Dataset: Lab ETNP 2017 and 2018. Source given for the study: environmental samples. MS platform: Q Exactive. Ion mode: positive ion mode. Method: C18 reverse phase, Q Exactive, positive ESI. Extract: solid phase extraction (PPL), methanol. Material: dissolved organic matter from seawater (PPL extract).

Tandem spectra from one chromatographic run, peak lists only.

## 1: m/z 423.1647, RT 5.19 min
83.0493 39
95.0490 43
105.0699 47
107.0857 38
109.0648 40
133.1015 39
147.0805 38
173.0959 40
175.0756 61
201.0912 38
211.1117 46
213.0914 36
215.1073 42
229.1234 36
241.1224 36
253.1228 43
271.1330 40
295.1328 41
299.1287 48
313.1439 62
317.1384 39
331.1546 39
341.1384 59
341.1757 37
359.1494 89
377.1606 53
387.1408 64
405.1519 100

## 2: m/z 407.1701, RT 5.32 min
83.0494 31
93.0700 38
107.0856 33
109.0651 37
119.0856 31
123.0805 32
135.0806 33
145.1012 32
157.1013 34
173.0957 31
185.0964 32
199.1118 39
211.1118 32
215.1074 36
241.1223 39
255.1388 47
269.1535 33
283.1330 48
297.1490 47
301.1441 37
315.1595 45
325.1435 65
329.1399 39
343.1547 84
361.1665 44
371.1495 66
389.1594 81
407.1705 100

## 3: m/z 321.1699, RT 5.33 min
105.0700 34
107.0856 36
119.0855 34
133.1012 35
143.0856 39
145.1014 44
157.1014 46
159.0804 36
159.1170 44
171.1170 43
173.0961 36
187.1116 46
201.0912 34
201.1277 41
213.1274 33
215.1069 51
215.1429 43
229.1224 52
243.1377 43
257.1180 60
257.1539 64
261.1480 36
275.1290 65
275.1648 48
285.1490 59
303.1245 72
303.1604 93
321.1721 100

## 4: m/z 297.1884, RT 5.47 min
81.0701 8
85.0108 6
93.0699 6
95.0856 9
105.0701 6
107.0855 8
109.0650 6
109.1013 16
119.0857 6
121.1011 7
127.0213 8
133.1013 7
145.1013 8
149.0962 6
173.0633 9
173.0960 8
177.0913 6
187.1117 7
191.1069 10
205.1224 9
215.1073 7
219.1018 10
233.1173 15
237.1676 7
251.1264 7
261.1125 6
279.1232 11
297.1889 100

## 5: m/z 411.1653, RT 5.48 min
83.0493 54
93.0699 48
95.0493 50
105.0701 51
107.0857 60
109.0648 56
119.0856 58
123.0804 51
127.0392 50
133.1013 51
135.0805 60
161.0958 51
171.1170 51
173.0960 50
227.1071 51
241.1227 60
245.1171 49
259.1330 57
283.1330 50
287.1288 54
301.1439 77
329.1383 85
329.1758 51
333.1340 60
347.1499 100
375.1411 91
375.1879 48
393.1498 77

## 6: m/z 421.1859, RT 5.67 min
83.0494 30
93.0700 28
95.0856 34
105.0698 28
107.0856 29
109.0649 32
119.0855 29
123.0807 31
131.0857 27
133.1015 28
145.1011 26
147.0806 26
157.1013 28
161.0963 26
163.0759 27
173.0963 31
199.1118 29
211.1125 28
297.1489 28
311.1646 36
315.1591 28
325.1443 26
339.1599 45
357.1706 60
375.1833 28
385.1659 51
403.1795 58
421.1911 100

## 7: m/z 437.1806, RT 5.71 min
83.0491 38
95.0492 58
105.0699 37
107.0857 46
109.0647 61
119.0856 47
121.0649 37
121.1013 38
123.0801 45
131.0856 37
133.1013 39
135.0805 50
147.0807 38
157.1009 44
164.0706 42
215.1065 40
281.1542 40
295.1332 38
309.1486 41
313.1432 38
327.1592 58
331.1552 38
355.1544 66
373.1639 69
391.1796 39
401.1555 70
419.1689 73
437.1775 100

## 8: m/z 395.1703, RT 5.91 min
83.0494 36
95.0493 36
107.0856 42
109.0649 39
123.0805 37
135.0806 39
145.1013 42
161.0960 37
171.1164 41
173.0962 43
215.1071 44
229.1224 40
243.1381 53
257.1176 36
267.1382 39
271.1333 54
285.1487 64
289.1443 46
299.1280 41
303.1590 57
313.1436 67
317.1390 50
331.1542 100
349.1652 48
359.1491 84
359.1870 36
377.1584 90
395.1659 87

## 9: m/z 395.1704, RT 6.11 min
93.0700 38
95.0493 42
95.0856 37
107.0856 48
109.0649 46
119.0857 49
123.0806 40
133.1013 41
135.0807 45
145.1015 39
157.1011 48
161.0963 47
171.1171 48
173.0962 42
187.1121 38
229.1221 40
243.1384 42
271.1333 69
285.1487 56
289.1440 40
299.1284 41
303.1595 48
313.1437 63
331.1545 100
341.1758 39
349.1651 59
359.1492 67
377.1568 81

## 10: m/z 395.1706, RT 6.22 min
93.0701 32
95.0492 31
105.0700 29
107.0857 30
119.0854 33
133.1012 33
135.0805 28
145.1014 31
157.1012 35
159.0805 28
159.1171 32
161.0961 31
171.1171 34
173.0965 33
177.0911 27
187.1116 28
229.1228 32
243.1380 34
271.1330 37
285.1490 43
303.1591 30
313.1438 48
317.1391 28
331.1543 58
349.1652 36
359.1492 51
377.1573 68
395.1664 100

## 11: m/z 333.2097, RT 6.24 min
81.0701 11
83.0857 6
93.0700 6
95.0856 14
97.1012 8
105.0700 9
107.0857 7
109.0650 5
109.1013 9
119.0857 12
123.0805 6
133.1013 7
145.1016 7
157.1012 6
159.1170 5
165.0913 7
171.1170 6
185.1324 5
189.1639 8
213.1275 5
227.1435 5
241.1229 5
269.1539 10
287.1644 10
297.0852 5
297.1491 6
315.1595 13
333.2098 100

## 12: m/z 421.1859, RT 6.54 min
81.0701 22
93.0701 22
95.0492 25
95.0856 22
105.0701 25
107.0857 26
109.0649 21
119.0856 31
121.1013 22
123.0806 20
133.1014 24
135.0805 23
145.1011 23
149.0960 20
159.1172 19
161.0962 23
171.1173 22
175.1120 20
189.0910 20
297.1486 26
311.1639 24
339.1587 26
357.1693 36
375.1796 25
385.1630 29
403.1701 41
403.2225 22
421.1833 100

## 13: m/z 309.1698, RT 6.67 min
84.0810 71
93.0699 35
95.0855 43
97.0648 35
107.0856 43
109.0649 37
109.1014 40
111.0805 39
119.0856 44
121.1012 54
133.1013 41
145.1013 37
157.1010 36
159.1170 35
161.0960 41
171.1168 33
189.1274 37
203.1064 38
217.1224 40
227.1429 37
231.1380 39
245.1173 36
245.1538 88
263.1644 74
273.1486 49
291.1592 76
291.1952 33
309.1689 100

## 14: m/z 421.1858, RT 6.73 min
81.0701 25
95.0491 26
95.0856 28
105.0702 28
107.0855 33
109.0648 28
119.0856 35
121.0649 25
121.1013 29
123.0807 27
131.0855 25
133.1012 34
135.0804 27
145.1012 25
147.0803 25
159.1172 24
161.0961 26
177.0907 25
211.1121 24
269.1543 24
297.1494 25
339.1595 27
357.1698 47
375.1805 33
385.1592 33
385.2076 29
403.1687 45
421.1796 100

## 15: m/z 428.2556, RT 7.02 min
81.0699 7
93.0700 8
95.0494 7
95.0858 9
107.0854 11
109.0648 8
109.1014 8
119.0851 6
123.0800 7
125.0966 10
133.1007 7
135.0798 6
145.1008 7
157.1019 8
252.1592 9
315.1569 6
329.1731 6
333.1682 8
347.1860 9
361.1631 9
365.1556 7
375.1771 10
379.1786 7
387.1780 6
392.2800 16
393.1435 9
393.1966 11
428.2550 100

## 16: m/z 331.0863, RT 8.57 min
79.0544 82
81.0701 41
91.0544 39
93.0700 58
95.0493 43
95.0856 40
105.0699 49
107.0856 55
109.0649 44
109.1011 37
115.0312 56
119.0857 55
121.0648 42
121.1012 37
131.0857 37
133.1015 47
143.0260 63
143.0855 36
145.1011 48
147.0805 35
155.0256 51
157.1015 47
159.1171 47
171.1170 46
271.1697 47
285.1849 64
295.1701 44
313.1804 100

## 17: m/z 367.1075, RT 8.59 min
81.0701 100
83.0493 42
89.0154 71
91.0542 40
93.0700 77
95.0492 69
95.0857 62
97.0649 43
105.0700 77
107.0855 84
109.0648 70
109.1012 45
119.0857 71
121.0651 44
121.1012 47
131.0857 87
133.1013 66
135.0806 60
145.1012 97
147.0806 72
149.0960 54
159.0808 59
159.1170 41
161.0964 48
171.1175 42
177.0910 58
267.1155 49
349.2020 59
